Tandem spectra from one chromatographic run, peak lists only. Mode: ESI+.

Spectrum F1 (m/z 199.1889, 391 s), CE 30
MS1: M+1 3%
Dominant, > 25 %: 199.189
Minor, ≤ 5 %: 74.097,100.076

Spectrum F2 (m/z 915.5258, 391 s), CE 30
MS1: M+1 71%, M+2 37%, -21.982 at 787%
Dominant, > 25 %: 560.204,636.220
Intermediate, 5–25 %: 561.212,563.191,577.206,592.230,637.228
Minor, ≤ 5 %: 545.180,549.174,604.196,621.194,915.526

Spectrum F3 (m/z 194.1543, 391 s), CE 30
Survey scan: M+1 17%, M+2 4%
Dominant, > 25 %: 194.154
Minor, ≤ 5 %: 98.061,104.071,129.073,135.044

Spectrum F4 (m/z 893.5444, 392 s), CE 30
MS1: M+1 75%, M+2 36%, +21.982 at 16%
Dominant, > 25 %: 555.225,614.238,615.245
Intermediate, 5–25 %: 481.188,482.195,539.243
Minor, ≤ 5 %: 207.998,455.208,513.214,527.231,582.213,583.221,587.250,893.555

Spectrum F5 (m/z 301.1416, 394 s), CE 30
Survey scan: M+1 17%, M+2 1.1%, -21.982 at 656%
Dominant, > 25 %: 301.142

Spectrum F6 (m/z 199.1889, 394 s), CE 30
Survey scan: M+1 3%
Dominant, > 25 %: 199.189
Minor, ≤ 5 %: 74.097,100.076

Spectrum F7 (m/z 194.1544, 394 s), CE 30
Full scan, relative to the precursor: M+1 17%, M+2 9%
Dominant, > 25 %: 194.154
Minor, ≤ 5 %: 98.060,104.071,129.073,135.044

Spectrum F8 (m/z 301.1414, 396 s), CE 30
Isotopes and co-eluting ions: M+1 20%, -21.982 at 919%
Dominant, > 25 %: 301.142
Minor, ≤ 5 %: 106.065

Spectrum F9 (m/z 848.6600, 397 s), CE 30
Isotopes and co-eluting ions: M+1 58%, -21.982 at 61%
Dominant, > 25 %: 848.659
Minor, ≤ 5 %: 120.966,164.008,184.073,212.153,212.179,484.326,707.589

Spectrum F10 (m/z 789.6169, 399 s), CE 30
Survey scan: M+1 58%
Dominant, > 25 %: 789.616
Minor, ≤ 5 %: 184.074,639.543

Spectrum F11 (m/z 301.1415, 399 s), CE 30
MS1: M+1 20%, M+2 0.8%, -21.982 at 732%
Dominant, > 25 %: 301.142

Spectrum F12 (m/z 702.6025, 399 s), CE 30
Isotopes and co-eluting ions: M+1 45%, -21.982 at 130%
Dominant, > 25 %: 702.601
Minor, ≤ 5 %: 78.063,78.069,184.074,304.224

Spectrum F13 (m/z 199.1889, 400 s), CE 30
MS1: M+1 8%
Dominant, > 25 %: 199.189
Minor, ≤ 5 %: 74.097,83.085,100.076

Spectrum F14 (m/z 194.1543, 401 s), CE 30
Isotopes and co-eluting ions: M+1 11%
Dominant, > 25 %: 194.154
Minor, ≤ 5 %: 98.060,104.071,129.073,135.044

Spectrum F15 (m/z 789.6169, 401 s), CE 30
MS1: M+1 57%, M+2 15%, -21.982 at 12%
Dominant, > 25 %: 789.616
Minor, ≤ 5 %: 87.731,87.738,197.393,639.548

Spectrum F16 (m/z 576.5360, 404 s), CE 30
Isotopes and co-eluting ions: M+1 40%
Dominant, > 25 %: 163.005,304.204,345.730,559.065

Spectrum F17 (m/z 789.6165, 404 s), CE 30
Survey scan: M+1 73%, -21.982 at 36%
Dominant, > 25 %: 789.616
Minor, ≤ 5 %: 184.074,213.224,639.550

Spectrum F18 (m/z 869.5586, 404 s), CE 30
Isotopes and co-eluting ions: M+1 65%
Dominant, > 25 %: 533.255,592.268,593.276,869.549
Intermediate, 5–25 %: 459.218
Minor, ≤ 5 %: 460.226,461.233,492.252,505.220,519.238,532.247,561.249,565.282,577.245

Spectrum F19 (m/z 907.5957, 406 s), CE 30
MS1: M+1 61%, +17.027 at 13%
Dominant, > 25 %: 553.282,585.308,863.605,907.599
Intermediate, 5–25 %: 497.255,511.271,569.278,584.301,831.578,847.576
Minor, ≤ 5 %: 95.952,465.227,570.281,875.573

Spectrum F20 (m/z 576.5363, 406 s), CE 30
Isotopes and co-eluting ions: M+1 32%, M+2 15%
Dominant, > 25 %: 213.218
Intermediate, 5–25 %: 84.458,112.442,379.109

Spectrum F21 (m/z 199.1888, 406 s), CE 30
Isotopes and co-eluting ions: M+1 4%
Dominant, > 25 %: 199.189
Minor, ≤ 5 %: 74.097,83.086,100.076

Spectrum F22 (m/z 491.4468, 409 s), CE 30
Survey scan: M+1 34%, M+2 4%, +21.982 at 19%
Dominant, > 25 %: 491.446
Minor, ≤ 5 %: 122.856

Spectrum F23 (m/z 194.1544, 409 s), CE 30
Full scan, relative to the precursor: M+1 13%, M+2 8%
Dominant, > 25 %: 194.154
Minor, ≤ 5 %: 98.060,104.071,129.073,135.044

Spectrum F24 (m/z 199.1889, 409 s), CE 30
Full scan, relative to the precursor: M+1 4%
Dominant, > 25 %: 199.189
Minor, ≤ 5 %: 74.097

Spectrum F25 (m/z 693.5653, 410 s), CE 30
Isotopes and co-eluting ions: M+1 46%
Dominant, > 25 %: 693.565
Minor, ≤ 5 %: 77.059,77.065

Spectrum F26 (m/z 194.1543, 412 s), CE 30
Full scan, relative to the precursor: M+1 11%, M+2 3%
Dominant, > 25 %: 194.154
Minor, ≤ 5 %: 98.060,104.071,129.073,135.044

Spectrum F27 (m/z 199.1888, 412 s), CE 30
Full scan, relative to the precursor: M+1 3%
Dominant, > 25 %: 199.189
Minor, ≤ 5 %: 74.097,100.076

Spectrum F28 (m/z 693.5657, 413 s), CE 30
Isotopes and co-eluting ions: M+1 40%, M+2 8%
Dominant, > 25 %: 693.565
Minor, ≤ 5 %: 77.059,77.065,219.193

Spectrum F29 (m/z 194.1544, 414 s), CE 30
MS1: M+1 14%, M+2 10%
Dominant, > 25 %: 194.154
Minor, ≤ 5 %: 98.060,104.071,129.074,135.044

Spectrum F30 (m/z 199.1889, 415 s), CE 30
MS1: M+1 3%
Dominant, > 25 %: 199.189
Minor, ≤ 5 %: 74.097

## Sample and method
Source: Arabidopsis thaliana
Instrument: Thermo Q Exactive HF hybrid Orbitrap
Method: lipidomics, CSH C18, positive mode
Material: plant tissue
Data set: Arabidopsis Nit1 knockout metabolomics
Repository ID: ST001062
